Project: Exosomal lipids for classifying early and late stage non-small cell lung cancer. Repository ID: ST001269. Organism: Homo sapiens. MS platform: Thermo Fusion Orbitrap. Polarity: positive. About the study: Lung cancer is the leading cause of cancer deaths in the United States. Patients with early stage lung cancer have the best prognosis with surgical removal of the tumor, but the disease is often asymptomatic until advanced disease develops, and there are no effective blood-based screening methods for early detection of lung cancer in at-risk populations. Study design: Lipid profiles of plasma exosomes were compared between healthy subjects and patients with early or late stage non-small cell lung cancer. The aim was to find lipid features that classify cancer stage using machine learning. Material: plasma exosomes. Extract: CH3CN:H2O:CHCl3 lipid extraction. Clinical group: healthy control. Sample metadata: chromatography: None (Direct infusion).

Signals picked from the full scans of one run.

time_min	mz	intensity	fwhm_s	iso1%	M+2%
5.29	249.185	7.1e5	32	-	-
5.29	690.618	7.1e5	215	64	-
5.29	369.384	6.8e5	48	-	-
5.29	179.107	6.7e5	54	-	-
5.29	696.526	6.6e5	16	-	-
5.29	225.112	6.4e5	27	-	-
5.29	355.368	6.4e5	27	-	-
5.29	569.454	6.4e5	22	47	-
5.29	489.394	6.3e5	16	-	-
5.29	783.573	6.2e5	275	48	-
5.29	255.159	6.0e5	65	-	-
5.29	384.223	5.9e5	16	-	-
5.29	161.096	5.9e5	22	-	-
5.29	415.254	5.7e5	22	-	-
5.29	258.279	5.5e5	264	-	-
5.29	692.406	5.5e5	54	49	-
5.29	411.431	5.4e5	70	26	-
5.29	239.128	5.3e5	32	-	-
5.29	740.552	5.1e5	16	-	-
5.29	332.316	4.8e5	70	-	-
5.29	829.799	4.8e5	145	57	-
5.29	277.180	4.7e5	27	-	-
5.29	808.585	4.7e5	275	-	-
5.29	271.154	4.7e5	27	-	-
5.29	314.305	4.6e5	248	-	-
5.29	594.509	4.5e5	16	-	-
5.29	582.458	4.5e5	27	-	-
5.29	223.133	4.5e5	48	-	-
5.29	300.290	4.5e5	22	-	-
5.29	221.117	4.4e5	22	-	-
5.29	491.410	4.3e5	16	-	-
5.29	592.530	4.2e5	16	-	-
5.29	367.196	4.2e5	16	-	-
5.29	239.091	4.2e5	22	-	-
5.29	474.291	4.2e5	65	-	-
5.29	872.770	4.1e5	129	56	-
5.29	280.263	4.1e5	16	-	-
5.29	321.315	4.0e5	59	-	-
5.29	430.265	4.0e5	32	-	-
5.29	634.577	4.0e5	16	-	-
5.29	299.185	4.0e5	27	-	-
5.29	563.467	3.9e5	22	-	-
5.29	518.317	3.9e5	48	-	-
5.29	652.411	3.9e5	86	-	-
5.29	309.279	3.8e5	16	-	-
5.29	703.575	3.8e5	205	40	-
5.29	626.484	3.7e5	22	-	-
5.29	562.343	3.7e5	65	-	-
5.29	283.190	3.6e5	65	-	-
5.29	503.410	3.6e5	16	-	-
5.29	217.159	3.4e5	27	-	-
5.29	340.357	3.4e5	70	-	-
5.29	545.457	3.3e5	16	-	-
5.29	902.817	3.3e5	65	38	-
5.29	383.331	3.3e5	275	-	-
5.29	241.143	3.2e5	48	-	-
5.29	386.238	3.2e5	22	-	-
5.29	824.770	3.2e5	145	47	-
5.29	553.459	3.2e5	22	-	-
5.29	766.765	3.2e5	87	-	-
5.29	203.107	3.2e5	22	-	-
5.29	538.431	3.1e5	27	-	-
5.29	253.143	3.1e5	22	-	-
5.29	366.373	3.0e5	27	-	-
5.29	611.501	3.0e5	22	-	-
5.29	846.755	2.9e5	75	65	-
5.29	736.433	2.8e5	32	-	-
5.29	494.405	2.8e5	32	-	-
5.29	294.206	2.8e5	22	-	-
5.29	447.347	2.8e5	65	-	-
5.29	269.175	2.8e5	27	-	-
5.29	900.801	2.8e5	135	-	-
5.29	1055.900	2.8e5	16	85	-
5.29	610.489	2.7e5	27	-	-
5.29	822.755	2.7e5	237	-	-
5.29	566.463	2.7e5	27	-	-
5.29	251.164	2.6e5	48	-	-
5.29	796.739	2.5e5	97	-	-
5.29	354.337	2.5e5	22	-	-
5.29	393.297	2.5e5	27	-	-
5.29	622.365	2.4e5	59	-	-
5.29	450.379	2.4e5	22	-	-
5.29	411.222	2.4e5	22	-	-
5.29	312.326	2.3e5	22	-	-
5.29	592.494	2.3e5	27	-	-
5.29	670.510	2.2e5	43	-	-
5.29	207.174	2.2e5	59	-	-
5.29	237.148	2.2e5	48	-	-
5.29	522.437	2.2e5	27	-	-
5.29	1000.788	2.2e5	75	-	-
5.29	283.263	2.2e5	38	-	-
5.29	191.107	2.2e5	48	-	-
5.29	281.175	2.2e5	38	-	-
5.29	540.330	2.1e5	59	-	-
5.29	371.316	2.1e5	38	-	-
5.29	584.356	2.1e5	70	-	-
5.29	253.180	2.1e5	70	-	-
5.29	344.316	2.0e5	275	-	-
5.29	225.148	2.0e5	54	-	-
5.29	417.336	2.0e5	102	-	-
